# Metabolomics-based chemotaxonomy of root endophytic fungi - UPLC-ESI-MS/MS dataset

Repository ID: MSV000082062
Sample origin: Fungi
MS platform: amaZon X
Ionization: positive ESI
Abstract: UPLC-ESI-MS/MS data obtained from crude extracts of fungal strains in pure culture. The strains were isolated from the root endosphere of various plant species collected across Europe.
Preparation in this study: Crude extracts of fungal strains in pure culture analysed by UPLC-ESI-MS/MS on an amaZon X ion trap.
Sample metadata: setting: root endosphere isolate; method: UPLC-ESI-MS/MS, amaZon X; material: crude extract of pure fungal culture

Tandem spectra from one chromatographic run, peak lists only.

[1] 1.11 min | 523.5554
peak_mz: 225.2392, 265.1470, 268.2092, 280.0840, 282.0517, 283.0533, 299.2388, 300.3658, 315.9280, 318.7407, 365.9551, 400.7722, 459.8036, 464.0531, 499.6596, 506.0218, 506.8026
Relative intensity: 12, 53, 27, 54, 18, 53, 15, 38, 24, 69, 9, 16, 23, 100, 73, 95, 10

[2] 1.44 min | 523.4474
peak_mz: 151.1779, 165.1153, 208.0845, 225.0830, 235.8017, 241.8969, 280.1469, 281.0204, 282.1459, 298.9891, 314.2088, 350.0529, 504.2948, 505.3599
Relative intensity: 27, 31, 60, 100, 17, 66, 42, 14, 18, 20, 9, 58, 51, 85

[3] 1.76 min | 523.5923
peak_mz: 225.0843, 266.9275, 268.0219, 282.0532, 296.9752, 300.3302, 309.8862, 327.0790, 396.0212, 429.9917, 488.8656, 504.3349
Relative intensity: 100, 20, 93, 66, 37, 11, 3, 11, 49, 27, 71, 50

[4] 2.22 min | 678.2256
peak_mz: 471.8554, 485.7853, 486.8061, 487.7144, 488.8247, 489.8190, 490.7938, 503.7935, 504.7943, 588.8607, 632.8727, 633.9168, 634.9144, 644.9285, 661.8416, 662.0146, 662.8752, 663.9771
Relative intensity: 27, 53, 20, 93, 60, 100, 19, 41, 38, 22, 20, 64, 58, 57, 50, 21, 45, 19

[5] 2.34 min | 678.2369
peak_mz: 412.8967, 434.9258, 438.8047, 471.7402, 487.0214, 489.7717, 489.9672, 491.5844, 491.8105, 504.7796, 514.3058, 568.0664, 577.3034, 631.2718, 633.7087, 655.9290, 662.6160, 664.8963
Relative intensity: 34, 29, 55, 46, 27, 90, 69, 90, 100, 28, 38, 36, 45, 30, 25, 33, 30, 32

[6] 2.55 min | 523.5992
peak_mz: 223.0755, 256.8610, 265.1476, 280.1153, 310.9284, 328.0173, 338.8015, 356.0521, 425.8030, 462.6777, 481.1440, 489.0677, 493.4275, 497.0846
Relative intensity: 3, 8, 94, 39, 63, 8, 27, 22, 33, 46, 37, 89, 23, 100

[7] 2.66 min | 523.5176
peak_mz: 166.0218, 207.0183, 228.1117, 237.9266, 242.1156, 281.0878, 292.8608, 336.8965, 341.0217, 376.3854, 431.0169, 457.8659, 469.9908, 480.0218, 485.7708, 500.3125, 505.8966
Relative intensity: 100, 9, 11, 17, 30, 55, 9, 33, 48, 3, 81, 62, 30, 99, 20, 2, 47

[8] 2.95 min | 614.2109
peak_mz: 225.7409, 284.8406, 285.2278, 285.8657, 351.9257, 352.9150, 423.6941, 495.0370, 555.2098, 560.0533, 578.0648, 595.8970, 598.0538
Relative intensity: 1, 100, 2, 11, 29, 4, 3, 2, 1, 2, 4, 1, 1

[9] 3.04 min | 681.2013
peak_mz: 316.8967, 334.7718, 335.8969, 351.8398, 352.8961, 381.8343, 446.7715, 457.1151, 457.8998, 472.0526, 540.1780, 563.9279, 572.1165, 620.7718, 634.5530, 642.8974, 645.9279, 664.0355
Relative intensity: 29, 20, 28, 100, 27, 18, 17, 16, 22, 16, 18, 22, 14, 26, 30, 24, 28, 43

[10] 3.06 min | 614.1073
peak_mz: 284.7716, 306.8034, 315.0529, 338.0531, 376.9901, 381.9916, 388.8343, 403.9277, 476.0841, 543.6134, 550.8994, 554.1495, 559.0892, 568.9913, 569.6449, 570.2086, 595.3668, 596.6829
Relative intensity: 58, 50, 16, 38, 37, 52, 21, 36, 45, 12, 44, 18, 46, 26, 16, 16, 100, 35

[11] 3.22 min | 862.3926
peak_mz: 599.8978, 600.8568, 601.0402, 601.8381, 602.8679, 832.9365
Relative intensity: 5, 100, 11, 38, 7, 1

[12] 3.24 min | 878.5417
peak_mz: 600.8356, 615.8082, 615.9662, 616.8420, 617.0618, 617.8320, 618.1343, 618.8234, 619.8196, 679.9203, 847.8820, 848.8697, 850.0369, 850.9515, 861.0172, 861.9201, 862.9183, 876.9510
Relative intensity: 5, 3, 2, 100, 4, 48, 2, 22, 4, 3, 3, 4, 4, 7, 4, 4, 5, 7

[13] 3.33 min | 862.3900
peak_mz: 517.8425, 555.0222, 567.9282, 573.8656, 586.8380, 600.8596, 601.8300, 614.7406, 616.8827, 617.1292, 681.0878, 789.6466, 820.0009, 820.7864, 827.5259, 832.9940, 846.2794, 846.9659
Relative intensity: 13, 20, 15, 18, 36, 100, 53, 13, 26, 16, 18, 13, 17, 18, 14, 17, 13, 16

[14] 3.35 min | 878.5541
peak_mz: 475.7723, 505.5530, 575.9910, 605.2721, 631.0504, 634.8967, 635.9938, 689.1538, 689.7411, 746.2094, 762.3355, 765.2092, 838.8969, 841.3871, 841.9905, 858.8084, 859.9288, 860.6578
Relative intensity: 63, 53, 54, 48, 71, 43, 41, 65, 42, 62, 51, 48, 45, 78, 57, 45, 54, 100

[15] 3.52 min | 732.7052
peak_mz: 406.0034, 406.2079, 426.0217, 521.8367, 568.0774, 588.2903, 635.8654, 652.1353, 667.9908, 684.3657, 687.9919, 696.2668, 714.3523, 714.7823, 715.2670, 715.5874, 716.3899, 717.2562
Relative intensity: 6, 3, 3, 3, 6, 4, 3, 3, 3, 4, 3, 5, 100, 3, 40, 4, 15, 3

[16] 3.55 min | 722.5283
peak_mz: 240.9960, 249.0845, 378.0842, 396.1094, 414.0788, 535.7405, 562.8423, 576.2123, 577.2607, 640.2416, 663.0217, 663.3373, 678.4315, 687.1882, 688.0430, 703.9097, 704.2980, 706.1817
Relative intensity: 32, 29, 40, 41, 22, 23, 28, 100, 21, 30, 32, 30, 28, 36, 23, 34, 58, 28

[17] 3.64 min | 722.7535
peak_mz: 300.9470, 382.0817, 383.1853, 396.1219, 397.1486, 414.1446, 415.1841, 416.1316, 576.2861, 576.5730, 577.2596, 578.3439, 704.3238, 705.3466, 705.6667, 720.3673
Relative intensity: 1, 2, 1, 5, 3, 40, 12, 2, 100, 2, 42, 9, 7, 2, 1, 1

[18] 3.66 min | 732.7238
peak_mz: 311.0240, 312.0076, 406.1494, 412.7105, 425.9136, 426.1049, 442.8058, 587.2915, 588.2221, 589.2349, 678.1468, 689.2867, 695.9514, 713.4228, 714.2952, 715.2799, 715.4858, 716.2425
Relative intensity: 76, 41, 29, 29, 28, 33, 20, 22, 72, 44, 19, 20, 39, 22, 100, 63, 22, 56

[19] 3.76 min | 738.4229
peak_mz: 318.9017, 412.1813, 427.9981, 442.8709, 574.2433, 590.2234, 591.2570, 592.2522, 593.1670, 701.1066, 718.3464, 719.3558, 720.3605, 720.6076, 721.3666, 722.3896, 736.3399
Relative intensity: 1, 2, 3, 2, 1, 5, 3, 3, 1, 1, 4, 4, 100, 10, 42, 7, 21

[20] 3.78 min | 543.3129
peak_mz: 218.8033, 303.8344, 311.9505, 328.9637, 396.0723, 396.8837, 398.0607, 413.9435, 414.9507, 415.9436, 427.9631, 497.9843, 498.1719, 498.8969, 503.1157, 526.0968, 527.0880, 527.9335
Relative intensity: 10, 15, 9, 16, 13, 22, 10, 10, 66, 14, 9, 100, 12, 21, 9, 49, 19, 8

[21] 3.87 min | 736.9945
peak_mz: 227.0367, 374.1264, 392.1011, 393.0294, 410.0878, 428.1278, 525.3967, 590.2344, 592.2350, 700.3219, 717.3359, 718.3517, 718.5911, 719.3330, 719.5764, 720.3211, 720.5041, 721.3530
Relative intensity: 6, 3, 8, 2, 6, 4, 2, 11, 3, 7, 3, 100, 9, 47, 2, 50, 8, 5

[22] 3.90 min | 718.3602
peak_mz: 392.1061, 394.1121, 410.0683, 411.0545, 412.1328, 413.0180, 413.1828, 556.1802, 571.2117, 572.2432, 573.2526, 574.2152, 575.1843, 575.4735, 700.3167, 701.2934, 702.3528, 716.3224
Relative intensity: 4, 19, 12, 3, 40, 5, 4, 15, 3, 34, 8, 100, 11, 6, 24, 4, 60, 11

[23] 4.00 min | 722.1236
peak_mz: 394.2080, 396.1491, 412.1124, 413.1566, 414.1702, 415.1619, 558.3231, 559.3575, 574.2893, 575.2856, 576.3329, 577.3076, 702.5000, 704.4300, 705.3882, 706.4479, 720.3748, 720.5925
Relative intensity: 2, 2, 11, 7, 6, 2, 2, 2, 27, 20, 17, 6, 2, 76, 36, 8, 100, 16

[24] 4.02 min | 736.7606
peak_mz: 286.1417, 367.0557, 409.0145, 412.0652, 427.1211, 485.9552, 590.2144, 593.2318, 676.2438, 678.5222, 702.5046, 704.1683, 704.9905, 718.3350, 719.3383, 719.7980, 720.3503, 721.2405
Relative intensity: 3, 2, 2, 10, 2, 2, 3, 3, 2, 3, 3, 3, 2, 69, 35, 2, 100, 4

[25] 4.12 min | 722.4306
peak_mz: 396.0969, 414.1437, 415.0826, 558.2191, 574.2213, 575.2695, 576.2965, 577.2494, 578.2180, 578.4520, 704.3963, 704.6108, 704.7528, 705.3367, 705.5817, 706.3483, 720.3749
Relative intensity: 2, 9, 2, 2, 2, 2, 30, 11, 1, 1, 100, 6, 2, 45, 3, 12, 13

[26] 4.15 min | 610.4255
peak_mz: 493.8013, 494.7675, 495.7959, 550.9332, 551.9017, 552.8502, 553.8483, 591.9355, 592.9388
Relative intensity: 14, 6, 2, 2, 100, 36, 6, 1, 1

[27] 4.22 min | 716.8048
peak_mz: 209.0551, 213.0450, 251.0434, 252.0489, 372.0663, 373.0458, 390.0627, 391.0992, 408.0813, 409.0770, 410.1099, 552.2094, 570.2369, 571.2113, 572.1953, 698.3070, 699.3406, 700.3455
Relative intensity: 3, 7, 17, 3, 34, 10, 37, 10, 47, 12, 4, 3, 71, 22, 10, 100, 38, 14

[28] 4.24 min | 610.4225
peak_mz: 267.9592, 301.0484, 405.7405, 487.8974, 493.8232, 494.8186, 495.7410, 549.8123, 550.9979, 551.8909, 552.8918, 553.8215, 563.2405, 572.9504, 580.0874, 590.8459, 591.2042, 591.8319
Relative intensity: 3, 2, 3, 5, 37, 11, 3, 4, 4, 100, 42, 14, 3, 8, 4, 4, 5, 4

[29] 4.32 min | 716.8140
peak_mz: 252.0183, 362.0669, 372.1039, 390.0737, 391.0025, 392.0964, 408.0474, 409.0651, 410.1697, 552.2345, 570.1838, 571.2733, 572.1870, 573.1845, 698.2041, 698.3747, 699.3949, 700.3218
Relative intensity: 7, 21, 27, 75, 11, 8, 78, 20, 17, 8, 95, 18, 20, 8, 63, 13, 20, 100

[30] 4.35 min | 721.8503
peak_mz: 394.1573, 412.1078, 413.1990, 414.1388, 415.1521, 574.2947, 575.3075, 576.2900, 577.2529, 578.3286, 702.3468, 703.4269, 704.3969, 705.3776, 706.3591, 716.3506, 717.3117, 718.3741
Relative intensity: 3, 4, 3, 43, 12, 8, 5, 100, 36, 6, 3, 3, 15, 7, 3, 16, 13, 7
